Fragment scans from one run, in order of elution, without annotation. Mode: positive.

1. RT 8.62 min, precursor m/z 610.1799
355.069:100 149.042:72 266.999:69 281.054:67 356.075:66 299.063:65 285.012:57 300.063:44 400.990:37 282.052:33 419.002:31 608.405:30 239.098:29 268.977:27 184.892:24 228.128:24 301.058:24 181.980:24

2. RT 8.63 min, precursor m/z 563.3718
563.380:100 561.376:63 122.094:22 226.946:21 520.341:21 114.090:20 181.050:20 189.045:19 517.852:19 524.385:19 139.073:18 519.361:18 226.879:18 264.197:18 482.740:18 309.326:17 389.252:17 476.412:16

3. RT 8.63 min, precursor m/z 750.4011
709.381:100 711.381:78 710.380:53 712.379:29 693.353:21 447.139:14 694.349:14 222.134:11 631.405:11 710.229:11 454.954:11 213.106:10 253.088:9 331.142:9 693.424:9 731.777:9 294.898:9 525.380:9

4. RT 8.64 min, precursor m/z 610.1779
285.009:100 221.084:78 355.069:72 266.999:68 239.095:56 299.061:51 400.989:45 356.074:44 281.051:41 286.006:41 149.040:41 282.054:38 608.418:37 607.402:36 344.970:34 207.031:29 357.071:26 147.066:26

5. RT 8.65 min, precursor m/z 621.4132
621.415:100 619.405:32 345.264:18 553.391:17 274.216:15 135.121:15 129.995:14 133.102:13 197.985:13 269.225:13 618.603:13 124.939:12 149.053:12 173.094:12 533.311:12 487.405:12 504.313:12 553.423:12

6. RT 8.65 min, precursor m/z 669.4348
669.437:100 666.410:38 666.944:25 435.345:24 311.281:23 667.441:23 158.964:22 335.839:21 474.993:21 663.400:21 467.389:21 308.987:20 497.826:20 191.020:19 636.076:18 263.137:18 246.241:17 283.256:17

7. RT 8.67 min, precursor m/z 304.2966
212.237:100 91.054:87 204.137:45 304.300:44 213.237:40 245.130:39 163.941:33 150.114:32 92.061:32 184.110:29 212.148:29 262.147:27 57.974:27 302.179:27 129.077:25 214.247:25 287.211:25 216.130:25

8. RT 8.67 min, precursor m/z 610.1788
608.420:100 285.009:89 355.070:77 299.063:62 221.083:52 281.049:51 149.047:48 266.999:45 239.093:31 147.067:30 357.066:30 356.053:29 225.044:28 283.037:27 417.028:24 300.063:24 356.076:23 266.028:23

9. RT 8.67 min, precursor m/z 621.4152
621.421:100 619.411:38 597.189:15 601.194:14 618.985:14 579.329:14 553.386:13 584.893:12 158.957:12 312.308:12 619.495:12 610.172:11 166.160:11 389.235:11 618.466:11 132.107:11 340.348:11 578.352:11

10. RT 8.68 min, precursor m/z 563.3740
563.372:100 561.392:26 226.951:24 561.335:16 535.166:13 554.689:12 282.274:11 298.254:11 181.096:11 135.112:11 269.739:11 243.957:10 193.087:10 139.073:10 187.118:10 371.155:10 561.450:10 329.154:9

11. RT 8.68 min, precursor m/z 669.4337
669.439:100 667.457:24 255.070:20 234.080:19 226.954:18 667.403:18 210.101:17 171.068:17 479.236:17 645.913:17 476.287:16 283.262:15 667.801:15 265.963:15 311.293:14 666.593:14 312.310:13 446.298:13

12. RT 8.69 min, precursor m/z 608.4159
608.420:100 355.071:20 285.010:20 299.062:16 266.998:15 281.048:14 221.085:14 400.985:14 239.091:11 147.066:9 149.043:8 418.998:8 356.072:8 265.016:6 605.424:6 282.052:5 222.085:5 225.043:5

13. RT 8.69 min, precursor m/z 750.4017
709.377:100 710.382:51 711.376:50 712.382:21 694.352:17 693.351:14 695.350:13 713.380:10 696.349:10 653.341:6 388.218:6 632.413:5 677.320:5 631.423:5 431.119:5 653.298:5 430.371:5 709.985:4

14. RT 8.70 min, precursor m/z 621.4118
621.417:100 619.409:41 183.069:20 509.372:18 173.852:17 340.360:17 94.064:16 592.378:16 109.107:14 419.218:14 399.177:13 137.132:13 507.276:13 518.822:13 617.158:13 455.218:12 511.404:12 288.193:12

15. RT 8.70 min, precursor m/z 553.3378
497.280:100 441.216:53 551.360:40 498.285:34 550.626:27 442.218:16 332.183:13 551.636:13 515.292:13 499.297:13 327.333:12 349.913:12 548.755:12 363.916:11 425.205:11 271.156:11 549.862:10 409.808:10

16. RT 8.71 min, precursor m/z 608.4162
608.417:100 355.069:11 221.083:9 285.009:9 400.983:8 281.050:8 147.065:7 266.997:7 149.044:6 299.061:6 267.999:5 418.995:5 239.092:4 344.976:4 286.004:3 225.042:3 222.082:3 300.059:3

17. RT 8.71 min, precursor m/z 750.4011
709.377:100 711.378:56 710.378:50 693.342:28 712.378:25 694.348:11 695.347:10 387.203:7 631.421:7 487.178:5 654.312:5 655.305:4 653.320:4 696.347:4 488.163:4 333.065:3 505.185:3 693.102:3

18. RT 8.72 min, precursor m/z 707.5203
122.097:100 474.311:52 530.370:28 587.431:23 418.252:22 586.427:17 362.186:16 123.098:15 705.489:15 531.372:14 124.091:12 412.268:10 475.314:10 73.899:9 329.195:8 322.080:8 346.191:8 414.198:8

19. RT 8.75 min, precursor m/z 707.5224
122.096:100 418.247:32 474.308:26 530.374:25 362.194:19 123.096:18 586.429:12 531.374:10 106.064:9 419.250:7 705.477:6 703.929:5 704.996:5 474.380:5 693.334:5 420.250:5 419.323:5 705.943:5

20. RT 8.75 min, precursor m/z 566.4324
563.376:100 564.378:62 566.437:40 298.245:29 226.951:26 236.981:21 559.799:21 524.385:21 173.089:19 308.196:19 363.273:19 145.108:18 240.758:18 241.188:17 563.823:17 203.015:17 107.965:16 281.294:16

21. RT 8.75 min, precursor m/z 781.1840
781.187:100 122.095:30 355.075:30 359.056:22 359.025:19 714.445:19 283.059:19 779.517:18 295.099:17 489.295:17 301.060:17 156.987:16 266.950:16 287.011:16 297.150:16 128.043:15 554.462:15 739.490:15

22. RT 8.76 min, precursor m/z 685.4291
685.431:100 530.373:35 359.031:34 474.305:27 475.309:27 170.852:26 648.370:23 160.128:21 102.099:20 683.101:20 683.423:19 147.073:19 285.013:19 683.138:19 435.357:18 119.080:18 175.037:17 267.004:17

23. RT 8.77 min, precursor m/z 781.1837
781.185:100 281.059:16 356.069:13 122.095:13 343.011:12 265.962:12 431.086:12 198.966:12 777.578:11 779.192:10 418.098:10 587.442:10 333.847:9 604.903:9 608.402:9 532.379:9 526.836:9 363.035:9

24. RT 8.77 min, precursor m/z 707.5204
122.097:100 474.313:31 530.368:27 418.250:22 475.326:16 123.096:12 531.366:12 705.504:11 608.408:11 324.209:10 107.076:10 124.089:9 595.356:9 362.183:8 587.446:7 586.439:7 473.969:7 119.061:7

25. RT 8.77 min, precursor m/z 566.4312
563.372:100 564.380:76 226.947:38 299.251:34 187.113:24 187.079:21 224.102:21 189.069:19 158.963:19 169.099:19 265.950:19 381.319:19 487.304:19 496.441:19 371.284:18 135.114:18 424.659:18 141.068:17

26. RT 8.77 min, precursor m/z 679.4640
679.459:100 94.066:30 677.466:22 381.129:20 677.194:19 123.119:17 226.951:17 439.099:15 227.191:15 154.880:15 439.194:13 380.220:13 384.134:13 287.018:13 633.663:13 552.328:12 609.404:12 677.920:12

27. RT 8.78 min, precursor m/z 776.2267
355.068:100 299.059:96 341.015:89 359.028:76 223.060:71 285.011:58 356.075:53 361.027:52 219.178:51 281.050:41 773.618:38 357.070:37 300.047:37 225.044:35 287.020:35 774.592:33 430.082:32 496.832:32

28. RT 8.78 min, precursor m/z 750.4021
709.378:100 710.381:50 711.377:44 693.343:25 712.380:22 695.350:18 694.350:15 696.347:7 653.318:7 713.381:4 521.218:4 333.067:3 655.313:3 654.321:3 331.141:2 387.210:2 441.295:2 489.179:2

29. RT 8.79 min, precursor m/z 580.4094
267.173:100 580.412:68 229.123:35 173.132:34 562.403:23 187.152:21 226.128:20 295.171:20 268.182:15 207.112:13 224.122:12 164.162:12 214.100:12 193.061:11 264.145:11 341.221:11 253.039:11 326.206:10

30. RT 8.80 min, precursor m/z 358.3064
358.307:100 342.274:34 343.281:26 231.161:14 328.254:11 183.174:10 232.173:9 245.173:9 239.885:9 89.891:9 163.149:9 312.115:8 253.961:8 336.072:8 179.182:8 147.107:7 265.080:7 302.254:7

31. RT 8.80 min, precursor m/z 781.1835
781.194:100 123.094:63 360.022:47 122.100:45 545.370:42 779.167:42 435.938:40 779.500:39 649.112:37 243.123:37 268.967:37 488.305:37 647.475:35 706.768:35 437.190:33 554.884:33 418.252:32 229.105:32

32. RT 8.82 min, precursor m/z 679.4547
679.452:100 677.443:23 325.066:17 626.358:16 574.354:15 131.079:15 384.882:15 241.073:14 677.534:14 219.180:14 269.017:14 247.090:13 289.118:13 273.141:13 467.279:13 129.992:13 429.087:13 591.039:13

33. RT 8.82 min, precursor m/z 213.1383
144.081:100 156.088:78 169.072:73 157.087:61 114.090:51 197.110:49 143.082:47 184.072:44 186.095:44 184.096:43 131.070:42 107.060:40 154.065:38 170.106:38 183.093:38 112.064:37 199.125:37 142.070:36

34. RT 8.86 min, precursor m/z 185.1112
155.060:100 169.070:49 170.081:49 171.101:44 142.067:34 84.027:33 157.086:31 161.096:30 143.079:27 128.055:26 132.081:26 176.081:26 156.065:25 172.079:25 132.931:25 154.060:25 125.107:24 156.074:24

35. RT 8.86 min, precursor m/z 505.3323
505.333:100 503.434:26 129.987:20 122.096:19 135.115:19 451.258:18 256.173:18 333.358:18 351.059:17 184.883:17 503.312:16 160.984:15 158.963:15 381.247:14 463.239:14 502.297:14 467.365:13 197.967:13

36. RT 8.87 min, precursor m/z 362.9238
150.094:100 195.099:97 249.102:95 264.157:79 146.095:75 360.184:75 219.873:70 267.187:70 288.117:67 148.026:64 198.124:61 138.093:59 335.280:59 90.979:56 342.244:52 214.109:49 337.079:49 158.963:48

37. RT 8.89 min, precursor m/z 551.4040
369.203:100 549.330:79 107.863:76 526.297:74 549.398:66 227.110:64 249.047:64 110.080:62 215.098:54 402.196:53 548.382:53 548.881:53 311.290:52 549.430:51 260.126:49 369.292:49 178.903:48 219.213:47

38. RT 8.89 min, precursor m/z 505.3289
505.333:100 503.419:22 503.326:19 468.350:14 347.875:12 147.115:11 319.323:11 246.109:10 203.128:10 349.027:9 466.373:9 502.325:9 176.153:9 455.336:9 179.071:8 391.274:8 503.390:8 54.951:8

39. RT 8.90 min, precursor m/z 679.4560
679.458:100 381.139:32 495.271:28 676.456:26 630.405:24 631.850:23 147.117:23 149.042:23 107.967:21 252.878:21 677.435:20 243.934:20 273.198:20 326.089:20 383.147:20 158.958:19 325.077:19 553.025:19

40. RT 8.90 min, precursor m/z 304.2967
304.300:100 212.238:86 91.054:46 213.241:41 247.113:35 105.081:34 230.201:33 233.136:33 172.108:27 186.095:26 62.918:26 87.063:26 176.148:25 207.145:25 277.187:25 175.130:25 171.091:24 184.113:23

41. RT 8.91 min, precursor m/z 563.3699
561.401:100 158.962:56 498.281:54 310.300:51 226.950:42 175.151:38 491.381:34 206.121:33 328.785:33 561.343:32 232.210:31 312.330:31 205.196:30 377.388:30 363.164:29 459.364:29 281.000:28 418.827:28

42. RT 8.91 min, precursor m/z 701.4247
645.363:100 644.368:86 226.958:61 590.305:58 589.292:56 629.341:43 90.976:42 646.368:41 699.477:40 647.382:37 601.322:32 346.185:30 643.249:30 478.021:27 589.388:27 250.132:26 383.155:26 621.403:25

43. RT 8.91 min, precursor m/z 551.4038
122.099:100 355.063:88 304.893:85 298.354:82 422.276:82 212.021:79 549.665:79 320.124:77 107.965:76 299.349:76 302.330:73 329.089:70 277.140:68 300.354:68 231.210:67 479.654:67 212.108:65 213.920:65

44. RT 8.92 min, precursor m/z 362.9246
158.963:100 133.085:54 142.122:46 75.040:45 196.115:44 239.156:43 184.073:42 268.295:42 201.057:40 129.983:38 240.172:36 226.954:36 288.176:35 238.165:31 180.084:31 336.065:31 271.808:30 342.289:28

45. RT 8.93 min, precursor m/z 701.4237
158.956:100 645.365:85 226.951:64 644.364:54 699.483:46 590.297:41 383.122:36 589.292:32 646.365:30 294.914:25 431.494:24 698.511:24 435.905:23 361.133:22 452.275:22 538.364:22 111.110:22 161.131:22

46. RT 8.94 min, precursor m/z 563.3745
563.373:100 561.380:24 561.506:16 158.961:15 177.943:13 521.302:13 561.750:12 282.278:11 285.001:11 561.622:11 95.082:10 342.141:10 123.114:10 538.221:10 344.136:10 523.400:9 197.095:9 457.441:9

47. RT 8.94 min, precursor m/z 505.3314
505.331:100 491.300:36 503.345:32 316.143:30 149.132:29 127.034:28 223.149:27 228.172:26 107.087:25 301.144:25 241.129:25 275.096:25 288.155:24 436.499:24 491.402:24 373.384:23 358.200:22 503.413:22

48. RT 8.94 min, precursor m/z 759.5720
759.577:100 226.947:44 535.326:38 415.041:31 341.017:27 158.963:22 647.438:21 757.488:21 216.931:20 532.005:19 757.500:19 359.024:17 757.958:17 756.524:16 536.328:16 757.539:16 147.066:16 245.139:16

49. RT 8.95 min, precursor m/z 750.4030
709.378:100 711.379:57 710.381:44 712.379:19 693.344:16 695.348:10 694.346:7 713.383:4 696.345:4 653.313:4 387.204:3 631.424:3 331.144:3 654.326:3 487.181:2 333.069:2 655.315:2 489.186:2

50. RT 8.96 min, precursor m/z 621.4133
621.414:100 240.959:68 242.957:56 577.337:31 579.332:27 411.144:24 241.957:22 409.139:22 170.935:18 186.953:15 619.394:15 578.328:15 566.335:14 510.267:13 580.329:12 162.960:12 416.246:11 80.018:11

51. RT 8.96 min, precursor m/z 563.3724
563.370:100 561.394:22 561.852:17 518.887:15 329.318:14 226.954:14 523.445:14 525.309:14 123.074:13 282.279:13 380.230:13 533.346:13 299.291:12 436.772:12 521.359:12 161.984:12 341.268:12 224.146:11

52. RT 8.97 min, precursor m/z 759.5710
759.568:100 647.446:46 535.314:20 757.503:16 537.396:15 757.450:15 532.675:14 715.374:14 590.376:13 728.488:13 423.196:13 657.846:12 244.238:12 647.671:12 537.365:11 569.745:11 583.389:11 149.047:10

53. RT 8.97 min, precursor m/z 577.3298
242.955:100 240.959:35 168.936:34 409.152:32 411.146:29 170.938:23 247.243:20 239.814:18 241.970:18 118.050:18 541.851:17 222.951:17 534.380:16 393.019:16 241.942:15 270.231:15 286.245:15 575.398:15

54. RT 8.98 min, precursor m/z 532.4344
143.015:100 161.030:30 342.144:26 106.005:20 330.219:20 443.500:19 156.078:19 344.715:18 115.021:18 105.021:17 142.839:17 281.036:17 212.127:17 402.790:17 104.999:17 139.070:17 164.040:16 342.295:16

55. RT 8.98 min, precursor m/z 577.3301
242.955:100 240.957:91 411.136:43 168.943:40 409.139:37 243.954:37 186.949:32 533.358:30 241.959:27 180.921:27 198.939:25 196.952:23 131.106:22 269.182:22 535.372:22 163.121:21 575.279:21 303.760:21

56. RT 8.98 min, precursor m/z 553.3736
550.630:100 551.351:86 551.620:71 312.199:36 287.159:35 314.179:35 553.381:34 509.373:33 199.151:33 551.393:31 142.070:30 161.091:30 377.240:30 195.046:29 340.148:29 231.113:28 551.508:27 296.327:27

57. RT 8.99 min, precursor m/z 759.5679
759.572:100 647.447:39 648.433:39 757.471:32 757.610:23 584.082:22 396.428:21 536.331:20 535.320:20 646.425:20 757.523:19 647.656:18 758.003:18 473.994:18 756.177:17 357.052:16 101.137:16 423.193:16

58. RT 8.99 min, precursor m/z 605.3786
537.391:100 538.389:56 603.420:19 605.379:16 536.675:15 539.399:15 364.241:14 490.242:14 505.300:14 385.332:13 603.485:12 503.248:12 562.405:12 603.371:12 133.062:11 519.278:11 536.620:11 466.260:11

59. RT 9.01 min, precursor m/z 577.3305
240.960:100 577.338:39 409.143:36 575.392:29 168.937:29 242.960:25 222.950:17 93.966:14 152.922:14 186.950:14 535.291:14 170.937:13 529.439:13 188.943:13 242.182:13 241.965:12 357.246:12 574.367:12

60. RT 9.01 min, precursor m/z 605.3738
537.394:100 538.391:44 539.388:20 603.407:20 362.964:13 473.745:13 496.403:13 602.562:13 191.178:12 227.197:12 451.706:11 471.279:11 540.424:11 97.104:11 457.703:11 543.533:11 238.129:10 262.866:10

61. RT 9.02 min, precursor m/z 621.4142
242.958:100 240.959:81 621.419:57 577.333:47 578.342:37 579.336:31 411.143:26 409.147:25 410.153:23 580.337:19 619.406:15 241.964:15 170.939:15 168.942:15 188.951:13 412.151:12 224.943:11 413.161:11

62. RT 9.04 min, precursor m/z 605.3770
537.396:100 538.398:41 94.064:17 603.418:13 605.375:13 539.393:12 120.112:10 551.343:10 158.959:10 219.090:10 602.284:10 449.889:9 603.367:9 538.321:9 539.319:9 151.148:9 603.530:8 170.803:8

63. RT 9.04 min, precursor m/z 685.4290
685.435:100 537.395:68 683.420:38 562.418:33 538.400:29 338.285:29 431.104:28 682.473:28 440.273:27 382.125:25 277.161:25 325.090:24 553.359:24 563.840:24 611.615:24 213.107:23 415.032:22 325.180:21

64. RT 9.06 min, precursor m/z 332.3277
240.270:100 188.905:40 205.170:37 276.193:36 304.160:36 91.059:35 241.268:35 330.313:33 277.173:31 183.034:30 192.964:30 184.115:29 186.125:28 316.193:27 172.066:25 244.214:25 275.069:21 251.007:15

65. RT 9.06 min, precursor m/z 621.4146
240.958:100 579.330:63 242.958:57 621.419:47 577.334:29 409.147:28 411.146:26 578.335:26 410.151:17 580.339:13 168.939:12 222.947:12 619.400:10 581.350:10 243.963:10 244.957:9 98.922:8 231.007:8

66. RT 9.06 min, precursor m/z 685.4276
685.432:100 683.437:38 537.400:35 627.420:24 173.083:24 631.710:23 418.834:21 635.713:21 683.646:20 539.389:20 244.105:19 384.130:19 393.766:19 497.239:18 612.424:18 682.086:18 609.546:17 427.357:17

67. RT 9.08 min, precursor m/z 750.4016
709.378:100 711.380:58 710.381:55 712.382:25 693.349:17 695.349:13 694.349:8 235.011:7 653.317:6 631.417:5 713.393:4 655.321:4 696.356:4 331.147:4 447.160:3 487.173:3 269.089:3 654.317:3

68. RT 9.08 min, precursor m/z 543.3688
540.392:100 541.401:69 218.990:40 231.001:40 234.957:39 329.102:39 330.103:38 372.201:29 263.714:27 142.996:27 262.852:27 349.257:25 423.150:25 186.976:25 232.999:25 116.058:24 182.943:24 421.147:23

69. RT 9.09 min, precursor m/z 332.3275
240.267:100 258.143:27 201.868:26 319.223:26 202.128:24 209.132:24 183.870:22 91.056:22 330.176:22 171.109:21 208.956:21 264.144:21 235.995:20 190.926:19 301.168:19 241.113:18 289.156:18 241.271:17

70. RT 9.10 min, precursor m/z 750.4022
709.380:100 711.378:52 710.382:47 693.347:24 712.383:23 695.348:13 694.349:10 653.324:9 235.015:6 655.302:6 696.354:5 713.387:5 387.207:4 487.180:4 147.116:4 537.392:3 489.174:3 269.089:3

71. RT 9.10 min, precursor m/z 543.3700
540.396:100 180.946:82 162.935:72 329.111:65 275.059:45 332.103:45 273.048:44 261.023:42 222.961:38 403.136:36 182.942:36 220.982:35 202.969:34 345.134:33 539.400:32 541.386:32 159.004:31 540.311:30

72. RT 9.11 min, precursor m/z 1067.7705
553.376:100 313.177:32 537.394:26 551.417:21 554.377:18 555.362:16 314.191:10 177.036:9 551.869:9 542.172:8 544.371:8 538.410:7 523.028:7 143.013:7 312.903:7 397.198:7 140.978:7 557.358:7

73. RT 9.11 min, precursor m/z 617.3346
240.960:100 577.333:44 242.958:26 409.144:21 234.964:17 162.935:16 403.148:16 579.330:15 180.944:15 241.960:15 259.029:14 182.946:14 168.937:14 411.148:13 578.335:13 232.996:13 216.982:11 204.982:10

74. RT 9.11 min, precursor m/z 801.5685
544.367:100 749.358:79 543.871:71 162.936:70 543.375:67 537.385:63 545.370:62 544.876:53 677.342:53 375.185:51 180.949:51 459.272:49 511.143:49 220.997:48 403.145:46 331.108:44 509.137:44 234.957:44

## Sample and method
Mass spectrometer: maXis
Dose: 10 µM
Run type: standard
Extract: methanol
Data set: NIH Pharmacologically Active Library
Repository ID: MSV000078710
